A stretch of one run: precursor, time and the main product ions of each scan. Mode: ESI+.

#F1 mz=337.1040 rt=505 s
140.0806 36
151.1053 28
175.7861 4
179.9751 25
184.8860 35
188.9027 23
208.8832 18
215.1819 40
246.9374 39
297.1591 24
319.2756 37
321.3213 31
337.1048 100

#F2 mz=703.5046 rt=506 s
113.0640 72
133.0880 85
148.9335 81
184.8860 82
227.1970 80
263.0393 80
269.7197 82
270.1639 100
305.0654 87
342.7855 81
375.1961 70
397.3391 70
400.2530 74
466.2235 72
479.3377 99
545.7219 72
701.5317 72
703.4994 72

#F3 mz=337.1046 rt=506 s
89.0592 11
107.0851 8
132.9895 18
180.0606 2
216.9265 16
237.0912 24
261.1631 13
309.1521 15
319.0272 19
337.1003 100

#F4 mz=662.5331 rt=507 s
89.0629 63
124.0816 70
149.1293 64
168.0427 73
177.1144 71
251.1571 61
275.2360 57
301.1355 100
351.2474 54
397.7516 57
421.3852 56
439.3953 74
457.4157 93
458.4121 60
495.2762 59
620.5085 60
659.4778 56
660.9918 70

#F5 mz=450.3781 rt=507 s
82.9868 93
91.0760 75
113.1360 81
133.0996 52
184.2110 57
251.0437 57
284.8130 70
329.2343 54
372.7706 68
405.3522 97
406.3513 80
407.3398 100
417.3102 61
434.3751 52
447.3476 51
448.2942 91
448.3321 71
450.3843 62

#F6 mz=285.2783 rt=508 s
80.9477 42
83.0503 63
85.0990 48
97.1051 70
103.0750 51
111.0818 51
111.1216 83
113.0558 41
117.0947 41
120.0864 53
129.0893 63
145.1204 54
163.1518 60
177.1146 44
216.2071 53
216.9150 41
279.9195 64
285.2750 100

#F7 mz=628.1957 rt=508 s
223.0608 60
227.1727 40
247.2160 39
259.1658 37
275.1631 64
285.0114 38
291.1555 38
295.6947 51
299.0268 48
299.0612 100
337.9257 43
360.0277 46
371.1089 70
373.0999 66
421.3449 40
429.1008 57
624.3877 38
626.4786 52

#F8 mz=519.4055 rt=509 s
90.9774 48
101.0971 77
115.1127 79
117.0909 76
144.0041 46
173.1554 66
185.1295 53
214.1555 47
227.2384 52
231.1992 100
232.2008 47
301.7174 49
319.8125 56
330.2487 46
389.2497 51
457.3343 52
503.3611 53
506.5461 47

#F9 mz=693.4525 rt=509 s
115.1111 24
135.0424 27
157.1194 22
162.9055 28
221.1130 35
227.1935 28
310.0616 26
358.2191 23
369.1601 30
417.2576 23
449.4062 26
465.3343 23
510.3698 29
537.2294 23
691.4476 52
691.4824 23
691.5639 23
693.4545 100

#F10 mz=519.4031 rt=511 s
115.1127 100
117.0924 47
173.1528 49
175.1356 22
185.1331 22
203.1622 22
214.1478 22
217.1781 29
233.1855 24
243.1709 21
261.2084 29
270.7293 25
291.2119 21
298.7374 21
309.2112 22
503.2979 21
510.8879 34
511.3980 28

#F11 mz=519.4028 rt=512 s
81.0316 45
115.1120 91
115.1291 47
117.0900 53
159.1340 40
173.1526 100
185.1319 46
193.1392 38
214.1532 79
231.1973 46
251.1819 57
255.1484 43
261.2109 47
298.7476 40
308.2435 51
314.2829 43
513.3585 41
513.8758 39

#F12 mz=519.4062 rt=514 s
81.0442 63
115.0747 74
157.1243 85
173.1531 78
173.1786 62
185.1321 79
213.1223 64
216.9176 65
233.1701 100
243.1728 60
272.1929 64
347.2869 75
391.3152 73
397.3432 63
463.3565 87
481.3913 62
513.3649 66
519.4047 63

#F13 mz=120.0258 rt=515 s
79.8781 39
100.0280 21
109.0172 47
111.0210 100

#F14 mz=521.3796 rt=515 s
115.1134 39
127.1474 23
174.1533 42
193.0650 24
207.9192 20
214.1540 24
216.9208 26
241.1923 26
243.1816 32
267.1470 20
272.1775 27
286.8869 22
348.2808 20
371.2415 20
447.2681 20
487.3144 21
489.3835 20
521.3829 100

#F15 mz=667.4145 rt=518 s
135.1163 18
140.0666 22
151.1153 22
176.9637 18
182.1313 18
194.9339 22
267.8719 18
283.0678 18
363.2483 22
420.6797 18
554.3195 21
599.4243 100
600.4222 34
601.4431 19
619.9938 19
665.1486 22
665.5137 23
667.4148 34

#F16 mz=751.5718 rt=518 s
99.0818 51
115.1132 100
154.1879 52
159.1368 52
184.0775 50
185.1303 65
231.1947 63
233.1165 53
233.1742 55
243.1815 71
328.7764 50
365.1262 50
439.3488 53
446.3560 53
552.4022 61
744.0003 51
744.5372 52
749.4985 74

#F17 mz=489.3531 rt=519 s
110.0511 19
121.1079 26
125.0600 27
141.0563 32
168.0426 24
172.1180 22
185.1402 20
197.0545 27
212.1308 17
213.1338 19
233.1158 62
234.1160 37
251.1223 22
346.8053 22
478.3589 20
487.2917 25
487.3765 38
489.3523 100

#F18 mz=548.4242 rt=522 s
81.0307 19
115.1126 56
116.1177 19
117.0932 69
173.1555 100
175.1306 22
203.1685 16
214.1536 59
231.1927 30
233.1729 45
241.2016 20
243.1794 20
255.1536 18
269.7177 20
289.2342 18
302.2184 15
539.9077 19
540.9081 15

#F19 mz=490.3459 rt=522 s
107.0872 22
226.9479 37
235.1211 25
246.8097 24
249.0670 34
284.8064 25
305.1324 50
331.2286 21
361.1875 62
362.1941 32
381.8179 24
410.8140 22
417.2577 65
455.3639 24
473.3157 100
474.3197 29
488.2759 26
490.3529 30

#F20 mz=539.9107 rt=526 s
115.1139 68
117.0897 49
155.0605 52
162.0769 43
163.1086 57
173.1212 52
173.1513 100
174.1553 44
214.1569 46
232.1861 55
249.2015 45
270.2198 43
289.2338 53
302.8304 55
352.7918 49
465.1774 45
524.3872 50
537.4231 46

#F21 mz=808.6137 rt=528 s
110.0742 87
123.0431 95
143.1039 71
180.1195 68
195.0007 80
216.9296 71
290.7180 71
409.9644 100
507.3341 84
549.4163 78
554.9800 70
580.8832 88
621.4255 76
699.4703 79
737.5004 78
755.8879 70
758.3848 74
805.6043 70

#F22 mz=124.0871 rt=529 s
123.0894 73
124.0340 34
124.0873 100
124.1083 35

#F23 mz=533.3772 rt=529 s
97.1227 20
140.1372 13
142.9968 15
149.0137 15
168.0454 26
218.0730 13
221.9179 12
225.8711 19
307.1701 13
378.8212 19
384.7603 14
394.7839 13
463.7979 14
485.3679 13
529.8688 14
530.3677 17
531.3610 14
533.3812 100

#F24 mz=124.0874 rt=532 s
123.0893 12
123.9598 7
124.0393 13
124.0858 100

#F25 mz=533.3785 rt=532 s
147.1147 14
157.1019 14
158.9662 13
195.1131 14
227.0915 12
229.0399 14
251.1886 12
258.1552 14
261.1406 12
278.2520 12
301.2064 17
414.7719 14
430.8398 13
465.7776 13
488.1570 13
528.5559 13
531.3557 14
533.3771 100

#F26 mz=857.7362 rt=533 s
157.0847 7
161.0939 6
175.1175 7
177.1570 9
225.0145 6
252.9501 6
255.0665 6
258.9482 7
284.8200 6
331.3011 10
411.3571 11
429.3733 100
430.3772 32
431.3834 9
487.2575 6
533.3636 6
724.5547 6
743.4687 6

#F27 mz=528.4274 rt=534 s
109.0671 53
123.1181 36
125.0616 39
149.0599 38
190.9025 77
209.1192 86
210.1229 49
233.1744 39
274.1786 39
296.8033 37
302.2012 43
313.2801 43
339.8076 38
368.2824 41
405.2406 41
493.3855 100
493.4380 43
494.3863 46

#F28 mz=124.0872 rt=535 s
123.0587 14
123.0889 22
123.8893 18
123.9756 14
124.0486 11
124.0875 100

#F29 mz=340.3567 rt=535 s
88.0735 42
117.1184 4
143.0826 32
162.9844 25
169.0393 28
169.9892 27
184.8892 37
197.0801 37
216.9240 33
218.1232 29
239.1501 33
282.0658 20
282.1025 10
287.9591 33
326.1473 38
340.3596 100

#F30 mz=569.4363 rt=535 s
95.0875 29
115.1116 72
117.0916 100
173.1539 55
214.1525 46
225.1161 28
233.2202 30
236.2406 43
280.2621 57
287.6994 28
289.2403 30
291.2189 29
298.2697 32
326.2012 30
365.2955 38
552.5035 69
553.5073 24
563.3953 28

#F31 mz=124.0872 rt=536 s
123.0830 14
123.9666 9
124.0406 18
124.0873 100

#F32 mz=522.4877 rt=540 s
111.1130 34
133.0857 30
175.1067 37
193.1223 31
251.0404 33
252.2261 31
263.2424 38
266.2459 83
270.2446 34
280.2647 38
284.2596 37
284.8228 36
294.2805 31
299.2841 32
311.1685 32
340.3239 36
478.6981 33
522.4862 100

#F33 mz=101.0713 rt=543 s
101.0126 40
101.0718 100

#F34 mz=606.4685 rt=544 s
101.0945 27
115.1122 100
173.1528 57
214.1557 29
231.1951 33
272.1966 31
273.1230 27
278.8097 28
298.7399 33
308.1954 30
429.2844 39
470.8070 27
598.9457 27
600.4111 30
600.4501 27
603.4147 39
604.4295 32
606.4690 39

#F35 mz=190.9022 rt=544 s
87.9764 42
119.0842 32
123.9666 27
133.9336 33
151.9425 50
190.9019 100

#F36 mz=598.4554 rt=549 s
101.0976 30
117.0905 100
118.0966 33
169.1269 31
173.1531 75
175.1336 38
186.1290 27
214.1583 28
231.2001 28
241.2061 49
243.1723 27
269.7200 35
272.2086 31
289.2396 40
292.3302 29
298.7444 28
307.6860 28
596.4620 27

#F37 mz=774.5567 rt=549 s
115.1118 62
116.1200 25
117.0916 48
161.1140 27
165.1153 25
173.1521 100
175.1324 50
190.0111 29
232.1967 26
243.1702 79
298.7242 26
371.1031 30
384.7524 27
491.3513 28
561.3862 25
609.5740 32
611.4258 24
675.4683 37

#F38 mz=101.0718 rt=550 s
100.7748 20
101.0713 100
101.4624 21

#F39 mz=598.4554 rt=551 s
80.9476 48
115.1108 100
117.0901 44
171.1206 59
173.1629 44
185.1294 59
191.1572 52
231.1926 74
243.1720 94
245.8110 45
298.7410 53
300.2479 44
343.3304 44
344.2446 55
358.1925 55
372.1718 50
379.1729 54
414.8159 49

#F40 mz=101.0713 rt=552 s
100.5124 50
101.0733 100

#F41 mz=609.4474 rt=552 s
81.0345 37
101.0982 44
115.1123 96
117.0906 100
173.1524 78
174.1563 53
185.1332 59
214.1572 75
233.1772 40
243.1776 52
301.2157 56
600.4323 53
600.9251 44
606.5092 83
606.9751 41
607.4683 46
607.5097 65
609.4468 98

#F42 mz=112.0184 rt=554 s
89.0011 49
97.0071 72
98.0082 92
106.0180 100
107.0131 92
109.0192 61
110.0199 70

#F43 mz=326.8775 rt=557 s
90.9776 100
105.0360 46
109.1025 38
158.9647 64
163.9096 38
192.8776 46
207.1263 36
208.9184 44
235.8934 36
243.8925 25
261.8936 67
279.9086 53
282.8511 23
287.9019 54
300.8761 37
311.2291 22
325.2434 37
325.3295 27

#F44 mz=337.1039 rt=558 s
80.9459 25
185.8905 20
218.1817 16
252.8710 7
319.2832 17
321.3111 20
335.2095 20
337.1056 100

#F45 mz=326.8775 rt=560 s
90.9764 100
91.0363 25
158.9635 99
241.8721 28
253.9090 33
271.9120 23
309.1769 55
323.3956 34
325.1640 57
325.3612 27

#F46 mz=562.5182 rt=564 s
151.0102 78
158.9663 57
163.1110 73
183.1037 61
192.9241 73
208.9092 55
266.8448 74
280.2686 100
298.2705 61
309.2919 63
325.0239 74
326.8831 65
344.7835 79
544.5156 56
547.4466 56
558.5257 88
559.3558 59
562.5170 67

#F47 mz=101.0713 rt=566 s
101.0728 100

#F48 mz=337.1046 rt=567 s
82.9489 24
102.9681 28
142.8615 68
195.7761 85
200.9473 55
227.9675 51
240.9611 7
253.8964 48
277.1361 48
337.1039 100

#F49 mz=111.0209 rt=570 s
109.0171 100

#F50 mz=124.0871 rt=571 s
123.0899 16
123.9643 8
124.0351 14
124.0881 100

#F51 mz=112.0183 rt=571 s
108.6480 100

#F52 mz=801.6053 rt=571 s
115.1117 59
117.0927 43
173.1545 100
226.9529 31
233.1764 41
243.1783 40
269.7148 46
272.1938 32
298.7378 53
342.8557 33
378.2485 36
392.3188 40
419.3188 37
521.4230 31
634.9324 38
788.2015 34
793.1150 31
798.2178 35

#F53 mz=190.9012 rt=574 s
150.1004 100
151.9375 71

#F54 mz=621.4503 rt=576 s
135.1050 10
211.1004 19
216.1635 9
216.9221 18
258.9325 12
263.1594 11
293.6918 12
315.9533 10
326.8730 11
352.7924 10
400.7196 12
412.3755 9
437.1648 10
454.9787 10
545.3520 9
588.6718 14
619.4474 28
621.4501 100

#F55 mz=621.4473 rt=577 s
101.0745 12
149.9544 13
151.0787 12
216.9560 13
233.1743 11
247.2065 13
268.9567 11
295.1514 14
301.2205 13
346.7910 12
350.8008 11
399.3553 12
452.8138 11
455.0162 11
532.7465 11
577.8782 12
619.4943 11
621.4457 100

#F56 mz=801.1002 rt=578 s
76.0761 38
101.0959 38
115.1123 86
117.0929 37
173.1553 100
233.1796 56
270.2183 42
291.2167 51
293.1907 35
413.3077 34
420.9651 37
467.3106 36
559.9644 36
581.4244 35
621.4053 47
791.8224 34
797.6428 33
798.5551 40

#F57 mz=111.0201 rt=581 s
98.9611 100

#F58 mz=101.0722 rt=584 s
101.0694 100

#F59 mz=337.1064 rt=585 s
90.9774 38
111.0818 31
160.0459 37
175.1069 39
184.8916 31
200.9443 26
252.8836 19
269.1001 23
291.1588 32
334.6674 15
335.2277 36
337.1085 100

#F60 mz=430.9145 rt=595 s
90.9772 38
158.9625 60
158.9837 14
160.9661 21
161.9678 24
184.8914 18
226.9513 100
226.9841 26
227.9500 15
251.9578 24
284.8228 14
294.9352 23
305.9514 15
306.8980 22
324.3287 21
362.9162 25
375.3964 14
386.8565 16

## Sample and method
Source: Homo sapiens
Mass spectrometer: maXis
Material: skin swab, Foot
Method: C18 positive ESI, maXis Q-TOF
Treatment: common beauty products applied
Time: week 5.5
Clinical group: healthy
Dataset: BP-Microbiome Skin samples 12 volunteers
